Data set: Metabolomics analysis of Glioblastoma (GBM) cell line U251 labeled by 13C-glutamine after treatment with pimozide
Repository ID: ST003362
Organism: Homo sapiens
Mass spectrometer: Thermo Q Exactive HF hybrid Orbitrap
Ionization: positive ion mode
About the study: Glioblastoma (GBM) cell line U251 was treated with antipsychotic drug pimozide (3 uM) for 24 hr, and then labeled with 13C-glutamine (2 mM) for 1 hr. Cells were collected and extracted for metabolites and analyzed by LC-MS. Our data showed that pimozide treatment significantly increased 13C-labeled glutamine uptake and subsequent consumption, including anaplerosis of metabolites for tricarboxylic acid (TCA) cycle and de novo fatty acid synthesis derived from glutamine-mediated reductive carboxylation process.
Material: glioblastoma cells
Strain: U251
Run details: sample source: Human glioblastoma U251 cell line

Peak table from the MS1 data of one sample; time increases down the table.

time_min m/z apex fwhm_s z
5.76 401.177 1.4e5 30 -
5.76 329.156 6.5e5 31 -
5.76 212.053 6.2e5 4 1
5.76 211.068 5.9e5 6 -
5.76 255.120 2.6e5 30 -
5.77 361.125 2.1e5 30 -
5.78 159.112 5.5e5 5 -
5.78 373.124 1.3e5 25 -
5.78 158.154 4.2e5 4 -
5.79 438.209 1.5e5 1 -
5.80 160.108 4.4e5 4 -
5.80 166.694 1.5e5 2 -
5.80 74.096 5.4e5 73 -
5.80 165.481 1.4e5 2 -
5.80 602.316 1.4e5 2 -
5.80 353.204 1.3e5 1 -
5.80 280.026 1.9e5 2 -
5.80 176.073 1.6e5 2 -
5.80 331.164 1.6e5 1 -
5.80 102.046 1.6e5 2 -
5.80 397.109 1.5e5 2 -
5.80 271.201 1.5e5 2 -
5.81 204.042 5.3e5 3 -
5.81 118.065 4.6e5 2 -
5.81 122.087 2.7e5 2 -
5.81 93.070 2.2e5 3 -
5.81 290.085 2.0e5 2 -
5.81 514.262 1.6e5 3 -
5.81 560.304 1.4e5 1 -
5.81 482.237 1.4e5 2 -
5.81 354.164 1.3e5 2 -
5.81 188.068 1.1e6 3 1
5.81 119.073 1.7e5 1 -
5.81 91.054 5.1e5 3 -
5.81 546.289 2.7e5 3 1
5.81 576.299 1.4e5 2 -
5.81 77.039 1.4e5 1 -
5.81 107.049 1.0e6 3 -
5.81 428.224 2.3e5 4 -
5.81 105.070 1.5e5 1 -
5.81 95.049 1.3e5 2 -
5.81 210.050 8.4e5 3 -
5.81 472.251 5.0e5 3 1
5.81 426.209 4.6e5 4 -
5.81 414.209 4.5e5 4 -
5.81 273.048 4.3e5 2 -
5.81 189.086 3.9e5 5 -
5.81 152.057 3.7e5 3 -
5.81 562.282 3.0e5 3 -
5.81 502.263 2.7e5 3 -
5.81 558.288 2.4e5 3 1
5.81 440.225 2.2e5 3 -
5.81 306.059 1.9e5 2 -
5.81 544.274 1.6e5 3 -
5.81 486.267 1.6e5 3 -
5.81 162.058 1.3e5 5 -
5.82 149.059 1.0e6 3 -
5.82 488.247 5.9e5 3 1
5.82 500.246 4.4e5 3 1
5.82 257.074 3.3e5 3 -
5.82 574.283 2.7e5 3 -
5.82 400.170 2.6e5 2 -
5.82 410.214 1.8e5 4 -
5.82 632.323 1.3e5 2 -
5.82 463.351 1.3e5 1 -
5.82 484.250 2.8e5 3 1
5.82 528.279 2.4e5 3 -
5.82 470.236 2.0e5 3 -
5.82 174.077 1.4e5 3 -
5.82 479.346 1.3e5 1 -
5.82 454.239 1.3e5 3 -
5.82 620.324 1.3e5 2 -
5.83 202.180 1.0e6 3 -
5.83 222.112 3.8e5 48 -
5.83 69.045 3.7e5 26 -
5.84 237.086 3.8e5 3 -
5.85 209.092 4.1e5 3 -
5.85 130.159 5.0e5 124 -
5.86 60.056 1.9e5 36 -
5.86 172.956 1.3e5 5 -
5.86 148.060 1.3e5 4 -
5.87 271.115 3.9e5 5 -
5.87 147.121 3.1e5 21 -
5.87 221.092 3.8e5 11 -
5.87 329.156 3.2e5 5 -
5.87 403.193 1.8e5 4 -
5.87 361.125 1.6e5 5 -
5.87 311.146 1.4e5 4 -
5.87 269.136 1.9e5 5 -
5.87 287.088 1.8e5 4 -
5.87 255.120 1.6e5 4 -
5.87 280.175 1.6e5 5 -
5.87 350.216 1.3e5 12 -
5.88 285.130 2.3e5 5 -
5.91 376.232 3.4e5 5 -
5.91 351.184 7.1e5 4 -
5.91 283.032 2.1e5 2 -
5.91 398.238 1.4e5 9 -
5.91 380.227 7.2e5 5 -
5.91 267.058 5.4e5 2 -
5.91 436.253 3.0e5 4 -
5.91 420.258 2.2e5 5 -
5.91 586.342 2.1e5 3 -
5.91 319.221 1.7e5 3 -
5.91 332.205 1.5e5 6 -
5.91 541.302 1.4e5 2 -
5.91 584.324 1.4e5 2 -
5.92 466.263 6.7e5 4 -
5.92 468.279 3.6e5 3 1
5.92 426.233 1.7e5 5 -
5.92 506.295 1.6e5 4 1
5.92 424.252 1.4e5 4 1
5.92 374.216 1.3e5 5 -
5.92 178.086 3.1e5 7 -
5.92 448.253 2.3e5 3 1
5.92 176.065 2.2e5 3 -
5.92 378.211 1.5e5 5 -
5.92 510.289 2.4e5 4 -
5.92 148.096 2.3e5 3 -
5.92 602.336 2.2e5 3 -
5.92 414.232 2.0e5 4 -
5.92 478.263 1.8e5 3 -
5.92 614.334 1.6e5 3 1
5.92 529.302 1.6e5 3 -
5.92 434.237 1.4e5 3 -
5.92 554.313 1.3e5 3 -
5.92 144.102 4.9e5 6 -
5.92 524.306 3.3e5 3 -
5.92 318.190 2.5e5 25 1
5.92 154.084 2.1e5 3 -
5.92 452.283 1.9e5 4 1
5.92 467.266 1.7e5 4 -
5.92 348.200 1.7e5 10 -
5.92 378.247 1.6e5 4 -
5.92 396.221 1.5e5 7 -
5.92 418.242 1.4e5 4 -
5.93 408.221 1.7e5 4 -
5.93 454.264 8.3e5 4 1
5.93 438.268 5.8e5 4 -
5.93 450.268 4.0e5 4 -
5.93 540.301 3.2e5 3 -
5.93 241.154 3.1e5 21 -
5.93 406.242 2.9e5 4 -
5.93 494.295 2.8e5 4 -
5.93 542.317 2.4e5 3 -
5.93 480.279 2.3e5 4 -
5.93 568.331 2.0e5 3 1
5.93 422.237 1.9e5 4 -
5.93 484.275 1.7e5 3 -
5.93 598.341 1.7e5 3 -
5.93 522.289 1.7e5 3 1
5.93 508.309 1.4e5 4 -
5.93 422.272 1.4e5 4 -
5.93 526.320 1.3e5 3 -
5.93 462.268 1.3e5 4 -
5.93 392.227 7.4e5 4 -
5.93 528.301 4.7e5 3 -
5.93 512.306 4.3e5 4 -
5.93 394.242 4.1e5 4 -
5.93 410.237 2.8e5 6 -
5.93 404.226 2.6e5 4 -
5.93 362.216 2.5e5 5 -
5.93 199.063 2.4e5 2 -
5.93 412.253 1.5e5 5 -
5.94 229.103 1.9e5 7 -
5.95 776.414 4.2e5 4 2
5.96 130.086 3.0e5 8 -
5.97 341.156 1.4e5 6 -
5.97 271.115 3.8e5 6 -
5.97 359.167 1.4e5 6 -
5.97 267.120 1.3e5 6 -
5.97 285.130 2.3e5 6 -
5.97 283.114 1.8e5 6 -
5.97 269.135 1.8e5 7 -
5.97 287.089 2.1e5 6 -
5.98 403.193 1.9e5 6 -
5.99 74.096 4.5e5 27 -
5.99 329.156 3.5e5 6 -
5.99 311.146 1.5e5 6 -
5.99 255.120 1.4e5 6 -
6.00 361.125 1.7e5 6 -
6.00 357.151 1.4e5 7 -
6.00 227.079 4.8e5 4 1
6.00 249.061 3.7e5 3 -
6.00 409.186 2.8e5 2 1
6.00 144.080 2.7e5 3 -
6.00 385.182 1.6e5 6 -
6.00 258.108 1.5e5 3 -
6.00 112.050 1.7e5 3 -
6.00 453.221 1.3e5 2 -
6.00 159.091 8.5e5 3 1
6.01 146.060 5.4e5 3 1
6.01 130.065 5.0e5 3 -
6.01 132.081 2.4e5 2 -
6.01 120.090 2.2e5 4 -
6.01 160.075 1.4e5 2 -
6.01 147.113 2.2e5 2 -
6.01 158.084 1.7e5 3 -
6.01 119.083 1.7e5 4 -
6.02 176.139 1.2e6 5 -
6.02 140.068 2.7e5 4 -
6.02 243.052 7.1e5 4 -
6.02 423.187 1.4e5 2 -
6.02 377.228 1.5e5 6 -
6.02 308.254 1.3e5 6 -
6.03 614.497 2.3e5 3 -
6.04 307.753 3.2e5 6 -
6.04 332.206 1.7e5 6 -
6.04 451.267 1.4e5 7 -
6.04 364.232 1.4e5 7 -
6.04 455.264 2.2e5 4 -
6.04 412.252 1.3e5 5 -
6.04 522.289 1.5e5 3 -
6.04 462.268 1.4e5 3 -
6.05 540.301 2.9e5 3 -
6.05 189.086 1.6e5 4 -
6.05 529.302 1.5e5 3 -
6.05 101.071 9.9e5 18 -
6.05 350.192 6.1e5 3 -
6.05 176.065 1.7e5 3 -
6.05 69.070 6.0e5 3 -
6.05 466.264 6.6e5 4 -
6.05 528.301 4.6e5 3 -
6.05 436.253 3.0e5 4 -
6.05 478.263 1.5e5 3 -
6.05 154.084 1.5e5 2 -
6.05 496.273 1.4e5 1 -
6.05 408.221 1.3e5 5 -
6.05 376.232 3.4e5 5 -
6.05 422.237 1.7e5 3 -
6.05 598.341 1.6e5 3 -
6.05 378.247 1.3e5 5 -
6.06 454.264 9.4e5 4 -
6.06 392.227 7.1e5 5 -
6.06 380.227 6.5e5 5 -
6.06 450.269 4.2e5 4 -
6.06 512.306 4.2e5 4 -
6.06 468.279 3.9e5 4 -
6.06 220.101 3.3e5 5 1
6.06 406.243 3.0e5 4 -
6.06 273.048 2.9e5 2 -
6.06 404.227 2.5e5 4 -
6.06 420.258 2.4e5 4 -
6.06 257.074 2.3e5 3 -
6.06 467.264 2.0e5 4 -
6.06 586.342 2.0e5 3 1
6.06 568.331 2.0e5 3 -
6.06 381.226 1.8e5 9 -
6.06 184.060 1.5e5 6 -
6.06 526.320 1.3e5 3 -
6.06 438.269 6.1e5 4 1
6.06 394.243 3.2e5 5 -
6.06 494.295 2.8e5 4 1
6.06 510.289 2.0e5 4 -
6.06 542.316 2.0e5 3 1
6.06 452.283 1.9e5 4 -
6.06 448.254 1.9e5 4 -
6.06 602.336 1.8e5 3 1
6.06 506.294 1.6e5 4 1
6.06 484.273 1.4e5 4 -
6.06 508.310 1.3e5 3 -
6.07 257.185 6.7e5 3 1
6.07 257.053 4.9e5 5 1
6.07 381.188 3.5e5 3 -
6.07 524.306 3.1e5 4 1
6.07 480.279 2.3e5 3 1
6.08 160.042 1.5e5 5 -
6.09 138.074 4.1e5 10 -
6.10 403.194 1.9e5 8 -
6.10 269.134 1.8e5 9 -
6.10 139.050 1.2e6 3 1
6.10 222.097 1.6e5 4 -
6.11 244.079 4.1e5 3 1
6.11 175.057 4.0e5 4 -
6.11 329.156 3.6e5 8 -
6.11 204.086 3.0e5 4 -
6.11 385.183 1.9e5 8 -
6.11 341.156 1.5e5 7 -
6.11 311.146 1.5e5 6 -
6.11 357.151 1.5e5 8 -
6.11 285.130 2.4e5 8 -
6.11 283.114 1.7e5 8 -
6.11 299.088 1.3e5 8 -
6.11 105.110 1.1e6 34 -
6.12 271.115 4.0e5 8 -
6.12 255.120 1.5e5 8 -
6.13 287.089 2.2e5 8 -
6.13 267.120 1.3e5 6 -
6.14 134.027 5.8e5 3 -
6.14 186.112 3.8e5 4 1
6.14 345.129 1.3e5 8 -
6.15 223.107 6.5e5 3 1
6.16 203.102 2.1e5 4 -
6.16 224.128 9.3e5 12 1
6.16 456.224 1.8e5 2 -
6.16 410.183 1.6e5 2 -
6.17 102.055 5.5e5 3 -
6.17 393.225 1.7e5 14 -
6.17 472.220 1.7e5 2 -
6.17 398.183 1.6e5 2 -
6.17 306.080 7.9e5 2 -
6.17 146.165 5.2e5 19 -
6.17 61.011 1.6e5 3 -
6.17 323.057 1.3e5 2 -
6.18 138.055 3.3e5 4 -
6.18 322.054 9.2e5 2 -
6.18 365.227 2.1e5 8 -
6.18 377.227 1.9e5 9 -
6.18 421.254 1.9e5 4 -
6.18 361.125 1.9e5 8 -
6.18 194.022 1.8e5 3 -
6.18 280.175 1.4e5 10 -
6.18 170.117 2.9e5 8 -
6.18 215.139 1.5e5 10 -
6.19 131.930 1.4e5 13 -
6.19 237.697 5.4e5 2 2
6.19 172.956 1.5e5 13 -
6.20 280.263 3.2e5 33 1
6.20 540.302 1.9e5 3 1
6.20 338.216 1.3e5 10 -
6.20 178.086 1.6e5 11 -
6.21 176.055 4.3e5 4 -
6.21 166.053 3.7e5 6 -
6.21 266.159 1.3e5 8 -
6.23 205.081 2.3e5 5 -
6.24 148.042 7.6e5 6 1
6.24 380.111 5.3e5 14 1
6.25 69.045 3.4e5 8 -
6.25 113.071 2.0e5 4 -
6.25 127.086 1.4e5 17 -
6.25 177.102 1.3e5 2 -
6.26 117.102 2.5e5 10 -
6.27 200.175 2.3e5 2 -
6.27 237.087 1.4e5 4 -
6.27 175.086 3.2e5 3 1
6.27 367.171 3.2e5 2 1
6.27 203.081 1.1e6 3 -
6.28 155.117 2.4e5 2 -
6.28 459.369 1.8e5 2 1
6.28 148.096 3.9e5 3 -
6.28 83.060 1.6e5 12 -
6.28 104.070 2.1e5 4 -
6.28 230.187 2.0e5 2 2
6.29 160.598 1.1e6 3 2
6.29 161.596 3.4e5 3 2
6.30 307.082 4.3e5 17 2
6.30 613.156 2.8e5 14 -
6.32 134.117 2.4e5 3 -
6.33 150.077 6.1e5 2 1
6.34 134.060 6.2e5 2 1
6.35 146.092 2.5e5 2 -
6.35 180.086 1.0e6 2 -
6.35 198.097 9.9e5 2 -
6.35 282.279 5.5e5 4 -
6.35 167.048 4.2e5 3 -
6.35 85.028 3.1e5 1 -
6.35 145.049 2.8e5 2 -
6.35 124.075 2.5e5 4 -
6.35 127.039 2.3e5 2 -
6.35 294.154 1.8e5 4 -
6.35 414.232 2.1e5 4 -
6.35 165.065 3.9e5 2 -
6.35 376.341 1.9e5 3 -
6.35 178.053 1.3e5 2 -
6.36 340.195 2.5e5 5 -
6.36 398.237 1.8e5 4 -
6.36 396.222 1.5e5 4 -
6.36 362.216 1.4e5 5 -
6.36 203.052 5.6e5 2 -
6.36 298.149 2.9e5 2 -
6.36 219.026 2.8e5 2 -
6.36 262.050 1.3e5 3 -
6.36 186.112 1.3e5 3 -
6.36 131.081 1.0e6 3 -
6.36 235.165 2.7e5 2 -
6.36 380.227 2.5e5 4 -
6.36 426.232 1.6e5 3 -
6.36 424.253 1.6e5 2 1
6.36 131.070 1.4e5 5 -
6.36 476.393 1.3e5 2 -
6.37 140.068 5.4e5 2 -
6.37 119.083 2.8e5 2 -
6.37 156.042 2.4e5 2 -
6.37 366.211 2.9e5 3 1
6.37 80.948 2.4e5 4 -
6.37 440.247 2.2e5 3 -
6.37 454.264 1.8e5 3 -
6.37 348.201 1.6e5 4 -
6.37 337.160 1.5e5 3 -
6.37 408.222 1.3e5 4 -
6.37 392.227 1.8e5 4 -
6.38 144.065 1.4e5 7 -
6.39 220.081 4.7e5 3 -
6.39 190.071 3.2e5 4 -
6.39 204.086 2.7e5 3 -
6.39 324.058 6.8e5 3 1
6.39 114.055 3.0e5 3 -
6.39 307.032 1.6e5 2 -
6.39 96.922 1.4e5 5 -
6.40 360.300 3.1e5 3 -
